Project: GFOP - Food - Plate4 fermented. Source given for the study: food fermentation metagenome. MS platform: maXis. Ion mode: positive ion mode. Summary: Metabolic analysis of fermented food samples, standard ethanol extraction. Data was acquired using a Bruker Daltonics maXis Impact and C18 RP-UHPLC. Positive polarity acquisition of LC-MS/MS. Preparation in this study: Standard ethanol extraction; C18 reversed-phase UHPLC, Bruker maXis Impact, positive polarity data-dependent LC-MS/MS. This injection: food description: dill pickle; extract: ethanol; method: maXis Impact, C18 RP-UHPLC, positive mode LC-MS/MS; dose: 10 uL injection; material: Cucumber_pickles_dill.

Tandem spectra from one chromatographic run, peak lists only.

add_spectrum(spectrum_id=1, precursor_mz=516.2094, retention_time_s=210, MZ=np.array([86.098, 120.081, 135.046, 148.062, 149.065, 202.107, 215.137, 220.119, 221.124, 516.209]), relInt=np.array([4, 5, 15, 42, 5, 10, 3, 24, 4, 100]))

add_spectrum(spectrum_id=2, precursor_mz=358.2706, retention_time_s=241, MZ=np.array([86.097, 87.100, 105.035, 132.102, 197.127, 199.182, 200.179, 202.112, 227.174, 245.192]), relInt=np.array([100, 7, 6, 6, 10, 45, 5, 5, 6, 8]))

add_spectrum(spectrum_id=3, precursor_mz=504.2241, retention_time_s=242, MZ=np.array([149.062, 225.076, 291.086, 358.111, 373.129, 383.118, 401.120, 445.150, 446.151, 504.222]), relInt=np.array([11, 14, 14, 9, 12, 13, 12, 100, 32, 36]))

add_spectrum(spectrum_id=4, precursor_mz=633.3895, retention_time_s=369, MZ=np.array([298.274, 316.288, 328.153, 328.189, 329.191, 339.255]), relInt=np.array([6, 19, 14, 100, 24, 5]))

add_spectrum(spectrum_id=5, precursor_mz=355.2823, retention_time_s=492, MZ=np.array([317.181, 335.191, 355.283]), relInt=np.array([6, 10, 100]))

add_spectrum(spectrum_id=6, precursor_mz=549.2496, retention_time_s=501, MZ=np.array([421.249, 461.201, 493.260, 521.256, 522.271, 549.251]), relInt=np.array([3, 3, 8, 23, 10, 100]))

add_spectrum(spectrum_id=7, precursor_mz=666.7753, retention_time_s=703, MZ=np.array([176.068, 475.293, 568.372, 651.427, 666.770]), relInt=np.array([5, 6, 5, 8, 100]))

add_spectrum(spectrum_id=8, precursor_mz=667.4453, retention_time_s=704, MZ=np.array([651.761, 667.448]), relInt=np.array([8, 100]))

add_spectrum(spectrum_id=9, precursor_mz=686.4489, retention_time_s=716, MZ=np.array([87.044, 135.003, 670.781, 671.108, 671.449, 671.786, 683.446, 686.450]), relInt=np.array([6, 5, 5, 7, 5, 6, 6, 100]))
